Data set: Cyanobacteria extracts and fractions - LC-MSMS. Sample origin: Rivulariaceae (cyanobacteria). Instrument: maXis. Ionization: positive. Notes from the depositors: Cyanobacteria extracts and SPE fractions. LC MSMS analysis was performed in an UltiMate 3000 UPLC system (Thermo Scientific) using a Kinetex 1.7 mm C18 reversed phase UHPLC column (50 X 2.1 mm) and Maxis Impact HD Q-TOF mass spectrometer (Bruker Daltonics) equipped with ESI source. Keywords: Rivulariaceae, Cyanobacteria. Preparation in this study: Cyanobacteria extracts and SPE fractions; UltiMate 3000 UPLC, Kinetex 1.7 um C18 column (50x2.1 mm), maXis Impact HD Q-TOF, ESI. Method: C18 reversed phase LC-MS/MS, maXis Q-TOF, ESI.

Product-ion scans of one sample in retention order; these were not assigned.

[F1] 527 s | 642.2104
91.024 / 139; 149.020 / 71; 184.870 / 91; 223.045 / 312; 225.024 / 187; 237.062 / 957; 238.065 / 215; 239.064 / 109; 266.983 / 190; 281.038 / 94; 284.798 / 86; 284.994 / 387; 297.070 / 212; 299.048 / 460; 300.052 / 140; 341.007 / 71; 342.012 / 67; 355.061 / 1000; 356.058 / 267; 357.059 / 215; 359.020 / 247; 371.091 / 315

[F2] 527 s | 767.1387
149.018 / 10; 194.983 / 24; 221.066 / 10; 225.042 / 9; 239.081 / 16; 299.048 / 13; 300.050 / 8; 301.048 / 11; 355.059 / 11; 356.057 / 11; 357.057 / 17; 402.978 / 12; 417.028 / 14; 418.989 / 12; 419.992 / 13; 420.989 / 15; 491.052 / 18; 492.051 / 12; 536.964 / 9; 706.538 / 7; 707.165 / 8; 767.139 / 1000

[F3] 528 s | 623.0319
289.930 / 54; 331.942 / 73; 351.951 / 66; 393.963 / 177; 395.958 / 37; 413.970 / 88; 415.968 / 106; 455.984 / 164; 457.978 / 47; 475.991 / 163; 477.985 / 337; 540.004 / 752; 541.008 / 94; 558.015 / 258; 623.032 / 1000

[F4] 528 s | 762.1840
149.020 / 346; 167.032 / 486; 221.064 / 247; 223.046 / 488; 239.079 / 521; 281.036 / 353; 299.049 / 817; 300.051 / 295; 355.061 / 1000; 356.060 / 341; 357.055 / 246; 359.017 / 262; 400.976 / 519; 401.978 / 402; 415.028 / 596; 416.034 / 296; 418.987 / 796; 419.987 / 294; 489.053 / 854; 490.051 / 550; 491.051 / 378; 534.966 / 281

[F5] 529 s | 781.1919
223.046 / 30; 224.046 / 14; 225.027 / 15; 281.038 / 17; 284.996 / 20; 286.994 / 14; 299.050 / 40; 300.050 / 24; 301.048 / 24; 355.061 / 79; 356.062 / 59; 357.059 / 73; 358.059 / 19; 359.020 / 31; 360.019 / 21; 361.017 / 28; 371.091 / 20; 372.092 / 18; 373.090 / 26; 429.082 / 14; 431.080 / 20; 781.191 / 1000

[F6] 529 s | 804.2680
223.045 / 76; 284.999 / 81; 285.025 / 150; 299.050 / 169; 300.050 / 66; 355.060 / 313; 356.062 / 98; 357.060 / 76; 359.047 / 633; 360.047 / 149; 361.047 / 108; 371.093 / 134; 429.082 / 125; 445.115 / 75; 467.097 / 855; 468.096 / 287; 469.096 / 179; 541.119 / 1000; 542.120 / 522; 543.117 / 348; 544.115 / 97; 615.138 / 85

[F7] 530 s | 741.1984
147.040 / 140; 149.020 / 305; 167.032 / 272; 221.066 / 140; 225.025 / 196; 239.078 / 255; 281.037 / 394; 282.038 / 112; 284.996 / 103; 299.049 / 1000; 300.050 / 269; 301.047 / 150; 341.008 / 220; 344.967 / 156; 355.061 / 205; 359.019 / 518; 360.020 / 175; 361.018 / 95; 415.030 / 306; 416.031 / 117; 417.028 / 81; 429.083 / 128

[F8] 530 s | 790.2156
223.047 / 73; 224.046 / 27; 225.025 / 29; 239.078 / 29; 299.047 / 26; 355.065 / 63; 359.022 / 29; 786.190 / 235; 787.186 / 1000; 788.187 / 310

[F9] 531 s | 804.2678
223.045 / 100; 281.038 / 96; 285.001 / 73; 285.025 / 172; 299.049 / 211; 300.051 / 104; 355.060 / 403; 356.062 / 123; 357.060 / 72; 359.047 / 586; 360.047 / 163; 361.044 / 100; 371.093 / 162; 429.083 / 138; 467.097 / 755; 468.098 / 294; 469.096 / 199; 541.119 / 1000; 542.120 / 454; 543.118 / 329; 544.116 / 90; 615.137 / 69

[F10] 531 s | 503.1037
147.040 / 264; 149.020 / 558; 150.020 / 81; 167.032 / 377; 221.067 / 82; 239.077 / 125; 265.005 / 67; 281.037 / 502; 282.039 / 123; 283.035 / 50; 284.017 / 58; 299.051 / 1000; 300.049 / 278; 301.052 / 224; 326.954 / 150; 344.965 / 234; 345.964 / 103; 346.963 / 54; 359.019 / 110; 360.022 / 57; 415.028 / 125; 416.034 / 51

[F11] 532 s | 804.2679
223.046 / 88; 239.078 / 75; 281.037 / 89; 285.024 / 181; 299.049 / 262; 300.050 / 97; 355.061 / 411; 356.060 / 142; 357.058 / 98; 359.047 / 626; 360.048 / 183; 361.045 / 111; 371.093 / 166; 429.082 / 117; 467.098 / 744; 468.098 / 352; 469.097 / 208; 541.119 / 1000; 542.120 / 490; 543.117 / 333; 544.118 / 128; 615.138 / 76

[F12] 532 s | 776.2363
149.020 / 70; 223.046 / 291; 224.046 / 68; 225.026 / 102; 266.985 / 74; 281.038 / 174; 284.996 / 210; 297.070 / 97; 299.049 / 395; 300.050 / 109; 341.008 / 143; 355.061 / 1000; 356.062 / 354; 357.059 / 203; 359.020 / 347; 360.020 / 120; 371.093 / 295; 372.093 / 107; 373.085 / 72; 429.083 / 221; 430.083 / 99; 445.114 / 74

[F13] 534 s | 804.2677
210.999 / 72; 223.047 / 105; 239.079 / 71; 285.025 / 205; 299.049 / 138; 300.050 / 76; 355.060 / 354; 356.060 / 90; 357.057 / 71; 359.047 / 639; 360.050 / 176; 361.040 / 73; 371.092 / 69; 467.097 / 689; 468.098 / 319; 469.095 / 198; 470.095 / 105; 541.118 / 1000; 542.119 / 421; 543.116 / 363; 544.114 / 89; 615.142 / 74

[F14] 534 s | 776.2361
167.032 / 73; 223.046 / 282; 225.025 / 100; 266.985 / 74; 281.038 / 144; 284.996 / 187; 297.070 / 89; 299.049 / 424; 300.050 / 125; 341.007 / 118; 355.061 / 1000; 356.061 / 333; 357.059 / 213; 359.020 / 376; 360.019 / 122; 361.018 / 67; 371.093 / 276; 372.095 / 100; 373.086 / 85; 429.083 / 229; 430.083 / 92; 445.114 / 91

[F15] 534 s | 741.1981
147.040 / 151; 149.019 / 344; 167.032 / 284; 221.066 / 135; 225.025 / 228; 239.078 / 312; 281.037 / 351; 282.038 / 100; 284.997 / 109; 299.049 / 1000; 300.050 / 259; 301.048 / 145; 341.007 / 173; 344.967 / 161; 355.061 / 244; 356.061 / 90; 359.020 / 503; 360.019 / 170; 361.018 / 117; 415.031 / 285; 416.031 / 112; 429.082 / 100

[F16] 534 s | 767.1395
109.069 / 21; 194.983 / 272; 265.239 / 47; 299.058 / 25; 355.062 / 26; 356.061 / 23; 357.068 / 40; 417.038 / 29; 420.980 / 24; 489.053 / 47; 706.536 / 55; 706.634 / 27; 707.164 / 121; 707.556 / 41; 708.136 / 60; 709.136 / 24; 709.183 / 29; 710.173 / 39; 764.563 / 28; 764.618 / 21; 765.535 / 23; 767.140 / 1000

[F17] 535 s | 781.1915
167.032 / 14; 223.046 / 38; 224.046 / 15; 225.027 / 16; 281.038 / 16; 284.996 / 26; 286.996 / 14; 299.051 / 51; 300.050 / 30; 301.047 / 28; 355.061 / 78; 356.061 / 57; 357.059 / 75; 358.059 / 26; 359.020 / 33; 360.020 / 24; 361.017 / 26; 371.093 / 22; 372.093 / 15; 373.089 / 24; 431.081 / 23; 781.191 / 1000

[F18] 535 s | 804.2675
149.020 / 112; 167.033 / 124; 211.000 / 97; 239.079 / 115; 281.034 / 92; 285.022 / 213; 299.049 / 171; 355.061 / 411; 356.062 / 116; 357.060 / 132; 359.048 / 704; 360.048 / 165; 361.049 / 92; 371.093 / 138; 467.098 / 925; 468.100 / 252; 469.097 / 243; 475.002 / 104; 541.117 / 1000; 542.118 / 642; 543.118 / 300; 544.122 / 144

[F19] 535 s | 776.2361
149.019 / 79; 167.032 / 71; 223.045 / 318; 225.026 / 116; 281.037 / 132; 284.996 / 211; 297.069 / 96; 299.049 / 473; 300.050 / 124; 341.008 / 122; 355.060 / 1000; 356.061 / 359; 357.059 / 205; 359.019 / 370; 360.020 / 123; 361.017 / 69; 371.092 / 339; 372.094 / 105; 373.085 / 94; 429.082 / 201; 430.083 / 112; 445.114 / 92

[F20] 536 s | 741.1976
147.040 / 104; 149.019 / 283; 167.032 / 317; 221.066 / 136; 225.025 / 206; 239.079 / 293; 281.038 / 341; 282.037 / 119; 284.998 / 115; 299.049 / 1000; 300.050 / 287; 301.048 / 165; 341.007 / 201; 344.967 / 142; 355.061 / 179; 356.061 / 86; 359.019 / 529; 360.019 / 173; 361.017 / 101; 415.030 / 301; 416.028 / 102; 429.081 / 104

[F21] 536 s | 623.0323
289.930 / 53; 291.923 / 48; 331.945 / 100; 351.950 / 60; 393.965 / 151; 395.959 / 56; 413.969 / 128; 415.967 / 105; 455.983 / 159; 457.982 / 43; 475.990 / 168; 477.986 / 297; 540.004 / 858; 541.006 / 106; 558.014 / 306; 623.032 / 1000

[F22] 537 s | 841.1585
167.031 / 12; 223.045 / 16; 299.050 / 13; 355.062 / 43; 356.060 / 19; 357.059 / 24; 359.019 / 12; 361.019 / 13; 371.095 / 11; 372.093 / 13; 373.090 / 11; 415.027 / 11; 417.029 / 16; 418.990 / 12; 475.998 / 16; 476.997 / 17; 565.071 / 18; 781.189 / 68; 782.191 / 55; 783.191 / 42; 784.184 / 20; 841.158 / 1000

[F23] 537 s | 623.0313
289.932 / 51; 290.915 / 37; 331.942 / 76; 351.949 / 59; 391.965 / 36; 393.962 / 136; 413.969 / 122; 415.966 / 81; 455.982 / 148; 457.979 / 49; 475.988 / 165; 477.985 / 331; 540.004 / 765; 541.009 / 89; 558.013 / 263; 623.032 / 1000

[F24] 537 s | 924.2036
223.048 / 348; 281.037 / 110; 299.050 / 266; 355.059 / 568; 356.066 / 146; 357.060 / 149; 359.023 / 193; 371.096 / 362; 372.088 / 130; 415.030 / 105; 429.085 / 186; 430.082 / 121; 645.236 / 101; 697.055 / 100; 781.193 / 805; 782.192 / 1000; 783.191 / 628; 784.190 / 418; 785.193 / 312; 841.149 / 135; 920.707 / 164; 921.705 / 201

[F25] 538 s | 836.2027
149.020 / 256; 167.031 / 232; 223.045 / 640; 281.038 / 188; 299.049 / 375; 300.049 / 185; 355.059 / 1000; 356.061 / 454; 357.057 / 259; 359.020 / 445; 371.094 / 264; 400.978 / 219; 415.032 / 645; 416.030 / 283; 418.989 / 367; 429.080 / 207; 474.996 / 589; 476.000 / 200; 489.049 / 308; 563.073 / 431; 564.075 / 227; 781.194 / 418

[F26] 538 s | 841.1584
73.010 / 10; 149.019 / 14; 167.032 / 10; 223.045 / 16; 299.052 / 11; 301.043 / 10; 355.060 / 26; 356.064 / 18; 357.059 / 15; 359.017 / 13; 371.093 / 11; 401.990 / 12; 415.030 / 19; 416.032 / 16; 417.024 / 15; 476.001 / 10; 476.995 / 15; 781.190 / 37; 782.190 / 35; 783.193 / 25; 784.190 / 14; 841.159 / 1000

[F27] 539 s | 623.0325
269.921 / 39; 289.928 / 59; 331.943 / 143; 351.950 / 63; 393.964 / 192; 395.959 / 44; 413.970 / 82; 415.966 / 114; 455.983 / 154; 475.990 / 176; 477.986 / 304; 540.004 / 778; 541.008 / 103; 558.016 / 251; 623.031 / 1000

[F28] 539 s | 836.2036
147.042 / 145; 149.018 / 199; 167.030 / 162; 223.044 / 390; 299.050 / 269; 344.963 / 142; 355.060 / 1000; 356.061 / 175; 357.058 / 146; 359.019 / 255; 371.091 / 196; 415.031 / 513; 417.031 / 137; 418.990 / 294; 474.998 / 473; 476.001 / 170; 489.053 / 151; 563.071 / 240; 564.073 / 188; 781.193 / 417; 782.195 / 246; 783.186 / 154

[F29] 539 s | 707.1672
184.863 / 17; 223.043 / 31; 225.029 / 28; 226.937 / 16; 227.026 / 19; 284.996 / 22; 286.995 / 25; 299.049 / 22; 301.045 / 24; 355.071 / 20; 356.062 / 44; 357.059 / 31; 359.022 / 25; 361.020 / 43; 373.080 / 22; 431.072 / 18; 495.258 / 18; 551.323 / 24; 583.431 / 18; 607.393 / 31; 704.491 / 23; 707.169 / 1000

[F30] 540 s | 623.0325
287.935 / 45; 289.930 / 67; 290.915 / 44; 291.925 / 41; 329.948 / 49; 331.944 / 134; 333.941 / 49; 351.949 / 99; 393.964 / 258; 395.953 / 41; 413.970 / 148; 415.966 / 140; 455.983 / 192; 457.982 / 59; 475.989 / 220; 477.986 / 352; 478.983 / 67; 540.004 / 1000; 541.007 / 83; 558.015 / 351; 623.032 / 954

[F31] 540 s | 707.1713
164.895 / 21; 200.933 / 26; 223.043 / 41; 225.041 / 38; 227.021 / 30; 281.038 / 24; 284.800 / 24; 299.050 / 37; 300.050 / 46; 301.045 / 39; 355.058 / 77; 356.063 / 56; 357.065 / 57; 358.059 / 25; 359.016 / 33; 372.088 / 27; 373.090 / 37; 431.076 / 28; 583.433 / 46; 664.452 / 22; 705.624 / 30; 707.170 / 1000

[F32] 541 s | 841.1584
223.044 / 19; 226.933 / 27; 284.996 / 23; 342.760 / 21; 356.062 / 29; 357.055 / 25; 358.051 / 19; 361.017 / 26; 415.028 / 20; 419.992 / 20; 476.008 / 23; 476.991 / 28; 491.046 / 21; 671.393 / 33; 707.169 / 62; 781.190 / 258; 782.191 / 214; 783.189 / 155; 784.189 / 59; 785.184 / 25; 839.497 / 83; 841.161 / 1000

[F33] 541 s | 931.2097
286.992 / 27; 355.059 / 58; 356.061 / 67; 357.063 / 67; 359.045 / 19; 361.016 / 28; 362.015 / 17; 371.105 / 17; 415.034 / 18; 429.088 / 20; 430.092 / 19; 431.077 / 35; 541.124 / 27; 680.464 / 16; 706.539 / 29; 707.175 / 43; 708.171 / 19; 917.842 / 15; 929.219 / 52; 931.211 / 1000

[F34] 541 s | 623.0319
289.931 / 45; 291.924 / 41; 331.942 / 84; 333.941 / 42; 351.952 / 81; 393.964 / 210; 413.970 / 108; 415.965 / 112; 455.981 / 138; 457.978 / 50; 475.989 / 231; 477.986 / 306; 478.981 / 39; 540.004 / 798; 541.006 / 93; 558.015 / 307; 623.032 / 1000

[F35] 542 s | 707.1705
164.895 / 23; 223.044 / 54; 281.034 / 25; 285.002 / 34; 286.996 / 29; 299.053 / 53; 301.045 / 41; 352.788 / 24; 355.056 / 70; 356.063 / 54; 357.061 / 93; 358.056 / 32; 359.017 / 49; 360.017 / 32; 361.020 / 40; 371.090 / 26; 373.095 / 38; 429.086 / 47; 431.079 / 36; 551.327 / 36; 705.514 / 24; 707.169 / 1000

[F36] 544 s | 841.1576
149.019 / 34; 167.032 / 33; 200.932 / 33; 226.934 / 32; 299.045 / 37; 300.051 / 34; 355.058 / 36; 359.017 / 40; 371.088 / 31; 420.984 / 31; 475.998 / 38; 507.075 / 38; 671.385 / 34; 707.163 / 101; 708.179 / 38; 781.190 / 374; 782.189 / 199; 783.188 / 239; 784.206 / 72; 786.179 / 39; 839.484 / 155; 841.157 / 1000

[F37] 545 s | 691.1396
190.881 / 12; 223.045 / 61; 224.045 / 25; 225.032 / 25; 227.023 / 14; 281.039 / 28; 282.038 / 15; 285.000 / 16; 286.998 / 10; 297.066 / 11; 299.051 / 48; 300.050 / 25; 301.045 / 48; 355.060 / 60; 356.062 / 37; 357.059 / 63; 358.058 / 20; 361.015 / 17; 373.089 / 13; 430.082 / 16; 431.078 / 18; 691.139 / 1000

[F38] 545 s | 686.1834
207.012 / 87; 223.046 / 685; 224.046 / 167; 225.025 / 300; 266.985 / 85; 281.038 / 258; 282.038 / 56; 284.998 / 216; 297.070 / 153; 299.049 / 684; 300.050 / 232; 301.047 / 89; 341.007 / 78; 355.060 / 1000; 356.061 / 342; 357.058 / 172; 359.017 / 215; 371.093 / 220; 372.094 / 67; 373.081 / 55; 429.083 / 185; 430.081 / 100

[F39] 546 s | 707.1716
90.944 / 21; 200.932 / 22; 223.048 / 69; 284.990 / 24; 299.054 / 32; 300.050 / 25; 342.997 / 25; 355.059 / 58; 356.061 / 52; 357.058 / 59; 358.062 / 19; 359.023 / 40; 361.020 / 33; 371.089 / 22; 372.092 / 19; 373.096 / 24; 429.083 / 32; 432.080 / 26; 495.272 / 24; 607.390 / 25; 705.496 / 19; 707.170 / 1000

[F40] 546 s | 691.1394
223.046 / 50; 224.046 / 30; 225.033 / 33; 226.025 / 12; 227.023 / 14; 281.037 / 16; 283.036 / 14; 284.997 / 17; 286.994 / 11; 299.050 / 53; 300.051 / 31; 301.048 / 34; 302.048 / 12; 355.060 / 45; 356.062 / 42; 357.060 / 70; 358.059 / 21; 361.017 / 12; 371.091 / 10; 373.092 / 13; 431.081 / 21; 691.139 / 1000

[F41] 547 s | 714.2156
223.045 / 286; 224.047 / 67; 225.026 / 98; 237.062 / 272; 239.077 / 64; 281.039 / 149; 284.997 / 190; 297.070 / 124; 299.049 / 458; 300.051 / 91; 341.008 / 79; 343.007 / 66; 355.061 / 1000; 356.062 / 290; 357.062 / 198; 359.019 / 280; 371.093 / 285; 429.081 / 278; 430.083 / 97; 431.078 / 66; 711.111 / 79; 711.171 / 123

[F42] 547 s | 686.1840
207.013 / 64; 223.045 / 709; 224.046 / 148; 225.025 / 327; 226.026 / 67; 266.984 / 83; 281.037 / 285; 282.038 / 74; 284.996 / 207; 297.069 / 180; 299.049 / 781; 300.050 / 195; 301.048 / 119; 341.008 / 70; 355.060 / 1000; 356.061 / 375; 357.058 / 192; 359.020 / 183; 371.092 / 192; 372.093 / 77; 429.082 / 197; 430.082 / 93

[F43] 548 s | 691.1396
223.045 / 58; 224.047 / 28; 225.032 / 29; 225.037 / 33; 227.023 / 17; 281.038 / 23; 282.038 / 15; 283.036 / 18; 284.997 / 19; 286.995 / 14; 299.050 / 58; 300.050 / 39; 301.047 / 42; 355.061 / 53; 356.060 / 38; 357.059 / 73; 358.060 / 25; 359.020 / 14; 361.018 / 16; 373.091 / 16; 431.080 / 19; 691.139 / 1000

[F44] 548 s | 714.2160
149.019 / 62; 223.046 / 170; 225.025 / 117; 237.063 / 660; 238.063 / 119; 266.985 / 84; 281.038 / 114; 284.997 / 246; 297.069 / 64; 299.050 / 362; 300.049 / 90; 341.008 / 174; 355.060 / 1000; 356.062 / 287; 357.059 / 98; 359.019 / 440; 360.020 / 136; 371.092 / 221; 372.094 / 69; 429.083 / 323; 430.083 / 97; 445.113 / 70

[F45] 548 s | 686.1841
207.014 / 75; 223.045 / 690; 224.046 / 146; 225.025 / 379; 266.985 / 75; 281.037 / 267; 282.039 / 78; 284.997 / 258; 285.998 / 68; 297.070 / 131; 299.050 / 779; 300.051 / 210; 301.048 / 116; 341.008 / 73; 355.061 / 1000; 356.061 / 344; 357.058 / 183; 359.019 / 216; 360.019 / 73; 371.093 / 180; 429.083 / 212; 430.082 / 74

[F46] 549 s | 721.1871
223.045 / 74; 237.063 / 284; 238.064 / 134; 239.061 / 141; 284.996 / 83; 299.049 / 106; 300.050 / 64; 301.047 / 91; 343.005 / 62; 355.061 / 223; 356.062 / 190; 357.059 / 289; 358.059 / 84; 359.020 / 109; 360.019 / 97; 361.017 / 146; 371.094 / 57; 373.090 / 77; 429.082 / 56; 430.085 / 56; 431.081 / 127; 721.187 / 1000

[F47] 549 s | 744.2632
149.020 / 234; 163.038 / 278; 167.034 / 180; 225.023 / 296; 237.063 / 1000; 238.065 / 283; 239.068 / 424; 281.037 / 220; 299.047 / 875; 300.047 / 345; 301.042 / 237; 341.006 / 233; 355.060 / 565; 356.063 / 272; 357.060 / 206; 359.022 / 651; 371.091 / 183; 380.309 / 474; 429.083 / 387; 430.083 / 254; 467.098 / 322; 541.121 / 380

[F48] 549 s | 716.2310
149.020 / 80; 223.045 / 192; 225.025 / 131; 237.062 / 811; 238.063 / 187; 239.064 / 77; 266.984 / 94; 281.037 / 134; 284.996 / 264; 299.049 / 369; 300.050 / 90; 341.008 / 200; 355.060 / 1000; 356.061 / 337; 357.059 / 186; 359.019 / 485; 360.020 / 174; 361.018 / 83; 371.092 / 231; 372.093 / 85; 429.082 / 326; 430.083 / 134

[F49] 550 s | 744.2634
163.036 / 198; 167.033 / 147; 181.049 / 168; 225.024 / 240; 237.062 / 1000; 238.062 / 294; 239.073 / 304; 281.035 / 175; 299.045 / 831; 300.046 / 218; 301.047 / 146; 355.059 / 528; 356.062 / 273; 359.019 / 355; 360.020 / 170; 371.093 / 147; 380.306 / 295; 429.081 / 301; 467.096 / 344; 468.093 / 149; 541.116 / 277; 542.121 / 157

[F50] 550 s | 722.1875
223.045 / 36; 237.063 / 136; 238.063 / 85; 239.061 / 90; 240.062 / 37; 284.996 / 39; 286.995 / 41; 299.050 / 46; 300.050 / 41; 301.047 / 59; 355.061 / 85; 356.061 / 112; 357.059 / 166; 358.059 / 113; 359.019 / 50; 359.056 / 44; 360.019 / 54; 361.017 / 84; 362.017 / 38; 431.081 / 56; 432.082 / 50; 722.187 / 1000

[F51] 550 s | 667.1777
73.011 / 86; 147.040 / 80; 149.020 / 186; 167.032 / 164; 207.013 / 76; 221.066 / 102; 225.025 / 270; 239.078 / 215; 266.984 / 69; 281.037 / 71; 284.997 / 195; 299.049 / 176; 341.008 / 368; 342.009 / 111; 343.003 / 85; 355.060 / 333; 356.061 / 107; 359.019 / 1000; 360.020 / 323; 361.018 / 165; 429.083 / 267; 430.083 / 107

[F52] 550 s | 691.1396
223.046 / 91; 224.048 / 43; 225.040 / 44; 268.983 / 19; 281.034 / 22; 284.996 / 36; 299.050 / 77; 300.048 / 44; 301.048 / 33; 355.059 / 97; 356.061 / 78; 357.059 / 156; 358.060 / 45; 359.019 / 30; 361.019 / 39; 363.022 / 20; 371.093 / 21; 373.089 / 26; 430.082 / 20; 431.074 / 21; 432.080 / 18; 691.140 / 1000

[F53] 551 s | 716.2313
149.020 / 84; 223.046 / 218; 225.025 / 138; 237.062 / 847; 238.064 / 190; 239.064 / 89; 266.984 / 107; 281.037 / 146; 284.996 / 305; 285.997 / 79; 299.049 / 398; 300.050 / 104; 341.008 / 201; 355.060 / 1000; 356.061 / 346; 357.058 / 193; 359.019 / 520; 360.020 / 175; 361.018 / 97; 371.092 / 216; 429.082 / 296; 430.083 / 132

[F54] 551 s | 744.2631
149.021 / 235; 167.032 / 263; 181.050 / 154; 225.022 / 200; 237.062 / 1000; 238.064 / 333; 239.076 / 286; 281.036 / 170; 284.996 / 144; 299.046 / 856; 300.049 / 307; 301.046 / 145; 355.061 / 469; 356.060 / 231; 357.058 / 194; 359.020 / 375; 360.021 / 155; 380.307 / 198; 429.082 / 214; 467.096 / 384; 541.116 / 300; 542.119 / 195

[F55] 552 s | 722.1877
223.045 / 33; 237.062 / 140; 238.063 / 84; 239.061 / 115; 284.996 / 47; 286.995 / 39; 299.049 / 48; 300.049 / 46; 301.046 / 54; 355.061 / 86; 356.061 / 124; 357.058 / 171; 358.059 / 121; 359.020 / 65; 359.054 / 41; 360.020 / 61; 361.016 / 107; 362.018 / 57; 373.090 / 46; 431.081 / 59; 432.082 / 64; 722.187 / 1000

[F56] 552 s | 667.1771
73.011 / 113; 147.040 / 85; 149.019 / 229; 167.032 / 203; 207.012 / 69; 221.066 / 147; 225.026 / 312; 239.077 / 261; 266.985 / 84; 281.035 / 62; 284.996 / 221; 299.050 / 191; 341.008 / 366; 342.010 / 139; 343.000 / 110; 355.060 / 301; 356.060 / 107; 359.019 / 1000; 360.019 / 356; 361.015 / 194; 429.082 / 249; 430.082 / 108

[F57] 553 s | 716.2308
73.010 / 87; 149.020 / 97; 223.046 / 208; 225.026 / 137; 237.062 / 915; 238.063 / 194; 239.062 / 108; 266.985 / 116; 281.037 / 157; 284.997 / 339; 299.049 / 394; 300.050 / 101; 341.009 / 181; 355.061 / 1000; 356.062 / 327; 357.059 / 203; 359.019 / 549; 360.019 / 174; 361.017 / 105; 371.092 / 233; 429.083 / 291; 430.082 / 133

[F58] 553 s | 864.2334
221.066 / 181; 225.022 / 164; 239.077 / 252; 284.997 / 197; 299.047 / 270; 355.060 / 1000; 356.062 / 337; 359.022 / 303; 371.093 / 270; 415.029 / 184; 418.986 / 208; 429.082 / 169; 475.000 / 413; 475.998 / 174; 489.054 / 270; 534.961 / 205; 563.071 / 421; 564.074 / 200; 721.185 / 392; 722.188 / 411; 723.186 / 380; 864.235 / 562

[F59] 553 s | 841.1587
147.039 / 12; 149.020 / 16; 167.033 / 13; 223.046 / 15; 225.026 / 10; 239.075 / 15; 299.049 / 24; 355.060 / 32; 356.061 / 30; 357.056 / 28; 359.022 / 11; 400.979 / 12; 415.028 / 11; 418.991 / 12; 419.985 / 11; 420.986 / 18; 476.000 / 12; 476.995 / 17; 491.048 / 11; 565.070 / 16; 781.192 / 12; 841.159 / 1000

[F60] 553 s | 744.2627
149.020 / 257; 151.018 / 176; 167.035 / 240; 181.047 / 141; 221.064 / 183; 225.026 / 234; 237.061 / 296; 239.076 / 485; 281.035 / 368; 282.039 / 158; 299.046 / 1000; 300.050 / 340; 301.048 / 165; 344.963 / 161; 355.062 / 376; 356.064 / 152; 359.020 / 567; 380.306 / 743; 381.312 / 176; 415.031 / 170; 503.104 / 161; 541.117 / 145

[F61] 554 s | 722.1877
223.046 / 86; 237.063 / 207; 238.064 / 116; 239.059 / 178; 284.993 / 53; 285.995 / 78; 286.993 / 79; 299.051 / 97; 300.048 / 66; 301.047 / 55; 355.059 / 159; 356.061 / 164; 357.059 / 268; 358.060 / 141; 359.018 / 93; 360.017 / 117; 361.018 / 117; 362.016 / 74; 430.080 / 60; 431.080 / 91; 432.088 / 54; 722.188 / 1000

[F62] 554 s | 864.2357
149.019 / 268; 221.064 / 182; 223.046 / 235; 299.049 / 251; 355.061 / 1000; 356.060 / 378; 357.055 / 238; 359.018 / 389; 371.093 / 207; 400.975 / 211; 418.990 / 328; 429.086 / 273; 475.000 / 481; 489.049 / 189; 563.072 / 605; 564.079 / 319; 565.070 / 215; 721.188 / 386; 722.185 / 277; 723.181 / 228; 724.184 / 243; 864.236 / 499

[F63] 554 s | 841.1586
149.019 / 40; 167.032 / 39; 223.049 / 35; 225.027 / 36; 239.078 / 35; 299.049 / 39; 300.049 / 28; 355.061 / 67; 356.060 / 49; 357.057 / 58; 360.021 / 27; 361.017 / 26; 418.987 / 23; 420.985 / 26; 474.998 / 26; 476.000 / 27; 476.998 / 35; 490.051 / 23; 491.050 / 35; 565.071 / 46; 781.195 / 24; 841.157 / 1000
